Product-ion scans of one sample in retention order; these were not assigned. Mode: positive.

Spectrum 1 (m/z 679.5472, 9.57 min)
679.5476 100
677.5349 18
337.1064 15
365.1334 12
351.9893 10
487.0669 9
99.0793 9
677.9712 9
362.0607 9
366.1464 9
284.2676 8
309.2035 8
496.3559 8
675.5351 8
371.7335 8
224.1080 8
115.0785 8
257.1022 7
349.3608 7
608.2665 7
117.0919 7
173.1098 7

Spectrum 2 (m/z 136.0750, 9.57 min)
109.0760 100
107.0856 81
119.0537 31

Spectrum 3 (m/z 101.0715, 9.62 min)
101.0710 100
97.5396 23

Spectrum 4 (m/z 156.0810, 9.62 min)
156.0812 100
114.0928 23

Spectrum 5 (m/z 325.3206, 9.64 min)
325.3215 100
129.1060 35
267.1638 32
87.0537 31
125.1362 30
90.9762 29
158.9637 28
251.0711 28
282.3282 28
323.3097 28
218.1417 27
259.9117 26
269.1727 24
308.2949 24
309.2032 24
323.2167 24
266.1347 23
310.1128 23
244.1168 22
284.1485 21
82.9914 21
283.3179 21

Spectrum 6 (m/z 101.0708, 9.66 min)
101.0713 100
101.1060 49
100.1129 21

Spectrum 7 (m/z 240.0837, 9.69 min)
172.0952 100
240.0815 84
154.0635 44
130.9671 42
232.1700 40
158.0903 38
132.0775 37
87.0461 36
105.0336 36
133.0871 32
173.0988 32
196.0859 32
158.0771 30
158.0854 29
126.0986 26
186.2185 26
141.0422 25
142.1565 25
150.9478 25
171.9550 25
185.0753 23
238.2100 23

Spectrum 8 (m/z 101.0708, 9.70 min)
101.0722 100
100.8801 18
100.1127 11
101.1070 11
101.1299 4

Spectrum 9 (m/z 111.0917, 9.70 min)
111.0926 100
111.0559 19
110.0714 16
110.0559 11

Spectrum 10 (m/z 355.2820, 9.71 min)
355.2812 100
353.3542 39
268.2205 27
207.1427 17
271.8174 15
242.8443 15
160.0607 14
181.0592 14
158.0847 14
272.0437 14
217.0854 14
337.2918 13
162.0565 13
192.0891 13
213.1198 13
249.1651 13
282.2709 13
310.3538 13
353.3959 13
148.9296 12
136.1227 12
288.9977 12

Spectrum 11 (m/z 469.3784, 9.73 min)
469.3795 100
467.4142 23
467.3740 19
287.1767 13
337.3216 11
186.1320 10
270.0801 10
426.1567 9
352.8995 9
467.2783 9
215.1247 9
87.0907 9
171.0492 8
358.1515 8
254.0980 7
363.3362 7
426.8711 7
467.3277 7
343.1304 7
164.0751 7
288.1707 7
219.0853 7

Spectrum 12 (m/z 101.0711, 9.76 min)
101.0724 100
80.9754 15

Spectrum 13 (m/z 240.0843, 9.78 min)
240.0816 100
172.0967 71
138.0271 41
158.0801 39
185.1029 36
184.0845 33
223.0881 32
159.0891 31
212.1144 22
129.1084 22
155.0950 20
214.9004 20
213.1116 19

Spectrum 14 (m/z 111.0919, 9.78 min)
111.0924 100
110.0713 26
110.0145 12
111.0548 10
111.0135 7

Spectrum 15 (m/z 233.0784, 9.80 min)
233.0768 100
172.0964 46
190.9006 42
146.0973 25
161.0686 24
173.0938 24
163.1189 22
88.0451 21
134.0984 21
217.0974 21
87.0425 20
217.1355 20
86.0917 18
159.0839 14
216.1114 14
150.0699 12
190.1352 11
177.1164 8
104.9869 8

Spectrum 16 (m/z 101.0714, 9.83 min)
101.0711 100
100.0413 27
100.0771 25
100.0910 22
101.1095 21

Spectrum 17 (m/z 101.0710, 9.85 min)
101.0710 100
101.1046 36
101.1559 4

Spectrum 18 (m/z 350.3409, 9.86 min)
350.3427 100
226.2167 16
134.0592 16
111.1181 15
247.2390 14
90.9757 14
96.9219 14
154.1253 13
184.8862 12
193.0908 12
216.9245 12
154.1599 11
220.8366 11
100.0770 11
128.9749 11
264.1305 11
221.2238 10
254.2436 10
336.2668 10
284.9664 10
315.3158 10
231.1262 10

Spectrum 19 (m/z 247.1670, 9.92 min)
124.0884 100
172.0937 37
247.1662 34
148.0837 19
123.9072 16
115.0528 16
199.9529 15
165.1107 15
101.0602 13
125.0896 12
189.1181 12
205.0938 11
206.1408 11
173.0888 11
189.0978 11
190.1025 11
231.1538 11
188.1176 10
230.1272 10
207.1257 10
181.0249 9
124.0201 9

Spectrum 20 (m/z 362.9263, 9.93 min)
226.9521 100
158.9648 95
90.9762 57
361.1629 14
84.9170 13
293.1400 12
275.2773 12
160.9729 11
311.1781 11
254.0950 11
133.1058 10
226.9914 10
269.1662 10
285.9578 10
256.0287 9
320.1679 9
209.1395 9
241.1531 9
361.2437 9
160.0031 8
279.1303 8
361.3382 8

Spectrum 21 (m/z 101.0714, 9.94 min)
101.0725 100
101.1041 13
100.9462 3

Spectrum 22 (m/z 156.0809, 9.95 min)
156.0807 100
80.9734 22
97.0718 17
101.9716 16
105.9896 16

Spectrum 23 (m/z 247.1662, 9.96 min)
124.0862 100
247.1661 79
124.0362 49
206.1361 43
226.9439 31
125.0427 30
206.0654 27
205.1503 26
186.1133 26
189.1143 24
205.1136 24
207.1210 24
87.0443 22
231.1413 21
189.0564 20
165.1233 19
223.0076 19
164.1183 18
236.0426 16
136.0717 16
173.9790 14
149.0923 13

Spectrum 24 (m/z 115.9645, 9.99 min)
115.9651 100
98.9632 18
92.9471 12
105.0195 9
108.0691 9
113.9637 7
97.9624 7
74.9380 7
109.9747 4

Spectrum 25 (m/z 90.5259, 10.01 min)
88.0238 100
79.0174 50
87.0039 40
88.0045 18
77.9981 12
80.0351 7
89.0014 5
83.9978 5
86.0179 4
74.9772 4
78.9541 4
82.0162 4
83.0403 3
88.9785 3

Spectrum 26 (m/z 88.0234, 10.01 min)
86.0057 100
82.9947 76
88.0246 50
77.9973 45
81.9964 19
79.9995 17
84.9902 15
74.9393 14

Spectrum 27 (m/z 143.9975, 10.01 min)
125.9869 100
84.9590 85
143.9964 68
121.9658 24
102.9693 24
97.9937 18
114.9660 16
115.9623 14
116.9715 14
118.9667 13
127.0136 11
97.9681 10
141.9587 10
118.0058 10
127.9741 9
133.9741 9
117.9616 9
141.9837 9
142.0643 9
124.9761 9
98.9466 8
100.9701 8

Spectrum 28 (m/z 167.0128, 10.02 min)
84.9600 100
125.9868 78
143.9962 72
162.0087 22
102.9685 14
124.0880 10
126.9901 8
153.0009 6
126.0125 5
126.9718 5
145.0027 4
85.9644 4
98.9604 4
161.1115 4
137.1221 4
97.9937 3
109.0779 3
123.0896 3
125.0850 3
146.0805 3
152.1400 3
95.0831 3

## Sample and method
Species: Homo sapiens
Instrument: maXis (Bruker Daltonics maXis series)
Preparation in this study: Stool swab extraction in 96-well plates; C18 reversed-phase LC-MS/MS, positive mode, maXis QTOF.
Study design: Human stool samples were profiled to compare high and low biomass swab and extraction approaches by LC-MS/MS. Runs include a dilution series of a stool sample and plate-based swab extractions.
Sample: material: human stool
Project: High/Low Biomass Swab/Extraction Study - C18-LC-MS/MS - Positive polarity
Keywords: HighBiomass, LowBiomass
